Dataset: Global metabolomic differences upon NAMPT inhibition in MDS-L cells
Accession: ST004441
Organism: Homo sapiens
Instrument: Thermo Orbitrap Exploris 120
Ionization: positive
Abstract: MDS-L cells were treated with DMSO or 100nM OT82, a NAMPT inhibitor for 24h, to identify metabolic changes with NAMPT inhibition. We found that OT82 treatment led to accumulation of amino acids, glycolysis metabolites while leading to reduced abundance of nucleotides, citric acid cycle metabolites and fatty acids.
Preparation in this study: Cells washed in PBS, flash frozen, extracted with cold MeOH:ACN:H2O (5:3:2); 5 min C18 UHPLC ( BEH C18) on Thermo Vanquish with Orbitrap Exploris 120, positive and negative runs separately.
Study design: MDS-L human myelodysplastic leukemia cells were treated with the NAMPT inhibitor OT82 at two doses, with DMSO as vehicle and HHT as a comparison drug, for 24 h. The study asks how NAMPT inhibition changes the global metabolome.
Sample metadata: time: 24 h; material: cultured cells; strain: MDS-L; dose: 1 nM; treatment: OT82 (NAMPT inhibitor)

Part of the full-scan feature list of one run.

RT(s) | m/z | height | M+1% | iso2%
259 | 328.434 | 4.2e4 | - | -
259 | 106.022 | 3.8e4 | - | -
259 | 183.102 | 3.5e4 | - | -
259 | 348.070 | 3.1e4 | - | -
259 | 99.515 | 6.6e4 | - | -
259 | 179.493 | 6.1e4 | - | -
259 | 102.553 | 5.9e4 | - | -
259 | 101.020 | 5.3e4 | - | -
259 | 69.994 | 5.3e4 | - | -
259 | 275.960 | 3.4e4 | - | -
259 | 111.044 | 2.9e4 | - | -
260 | 117.982 | 6.2e4 | - | -
260 | 138.495 | 5.6e4 | - | -
260 | 84.960 | 3.9e4 | - | -
260 | 159.157 | 3.5e4 | - | -
260 | 142.956 | 3.2e4 | - | -
260 | 121.065 | 3.3e5 | - | -
260 | 99.514 | 1.4e5 | - | -
260 | 213.983 | 3.0e4 | - | -
260 | 100.014 | 2.0e5 | - | -
260 | 139.041 | 4.1e4 | - | -
260 | 160.965 | 4.0e4 | - | -
260 | 179.991 | 3.7e4 | - | -
260 | 142.086 | 3.4e4 | - | -
260 | 72.937 | 6.5e4 | - | -
260 | 137.964 | 4.5e4 | - | -
260 | 168.066 | 3.3e4 | - | -
261 | 96.011 | 4.1e4 | - | -
261 | 119.029 | 1.7e5 | - | -
261 | 181.996 | 1.1e5 | - | -
261 | 113.029 | 8.3e4 | - | -
261 | 87.505 | 3.8e4 | - | -
261 | 98.523 | 3.5e4 | - | -
261 | 107.522 | 2.8e4 | - | -
261 | 350.932 | 3.8e4 | - | -
261 | 184.002 | 3.4e4 | - | -
261 | 271.895 | 3.1e4 | - | -
261 | 357.448 | 3.0e4 | - | -
262 | 143.959 | 1.1e5 | - | -
262 | 130.979 | 3.6e4 | - | -
262 | 194.118 | 3.2e4 | - | -
262 | 98.016 | 1.3e5 | - | -
262 | 181.996 | 1.1e5 | - | -
262 | 101.012 | 8.9e4 | - | -
262 | 114.066 | 4.2e4 | - | -
262 | 154.486 | 3.8e4 | - | -
262 | 176.950 | 3.3e4 | - | -
262 | 158.973 | 3.1e4 | - | -
262 | 236.957 | 3.4e4 | - | -
262 | 104.030 | 3.1e4 | - | -
262 | 113.029 | 7.0e4 | - | -
262 | 87.505 | 5.3e4 | - | -
262 | 207.985 | 4.1e4 | - | -
262 | 286.892 | 3.7e4 | - | -
262 | 155.967 | 3.4e4 | - | -
263 | 143.959 | 9.6e4 | - | -
263 | 78.500 | 5.2e4 | - | -
263 | 99.034 | 4.5e4 | - | -
263 | 100.033 | 4.1e4 | - | -
263 | 303.921 | 3.1e4 | - | -
263 | 143.963 | 2.9e4 | - | -
263 | 133.975 | 1.0e5 | - | -
263 | 96.011 | 6.3e4 | - | -
263 | 200.991 | 6.0e4 | - | -
263 | 73.065 | 4.8e4 | - | -
263 | 155.987 | 3.4e4 | - | -
263 | 336.803 | 3.3e4 | - | -
263 | 91.028 | 1.4e5 | - | -
263 | 101.012 | 9.8e4 | - | -
263 | 98.525 | 2.9e4 | - | -
264 | 100.014 | 2.4e5 | - | -
264 | 113.060 | 4.7e4 | - | -
264 | 141.015 | 2.9e4 | - | -
264 | 119.029 | 1.3e5 | - | -
264 | 288.892 | 3.7e4 | - | -
264 | 272.902 | 3.2e4 | - | -
264 | 104.522 | 3.0e4 | - | -
264 | 114.526 | 4.2e4 | - | -
264 | 181.996 | 1.1e5 | - | -
264 | 233.470 | 4.1e4 | - | -
264 | 161.494 | 3.7e4 | - | -
264 | 120.026 | 3.6e4 | - | -
264 | 295.871 | 3.5e4 | - | -
264 | 350.933 | 3.3e4 | - | -
264 | 81.045 | 3.1e4 | - | -
264 | 155.107 | 2.8e4 | - | -
265 | 127.039 | 4.0e5 | - | -
265 | 77.001 | 7.9e4 | - | -
265 | 69.994 | 4.7e4 | - | -
265 | 74.032 | 3.5e4 | - | -
265 | 91.028 | 1.5e5 | - | -
265 | 108.015 | 4.3e4 | - | -
265 | 156.976 | 3.5e4 | - | -
265 | 89.003 | 3.4e4 | - | -
265 | 100.014 | 2.0e5 | - | -
265 | 97.969 | 6.8e4 | - | -
265 | 69.494 | 2.9e4 | - | -
265 | 101.011 | 8.2e4 | - | -
265 | 100.513 | 7.9e4 | - | -
265 | 224.465 | 5.2e4 | - | -
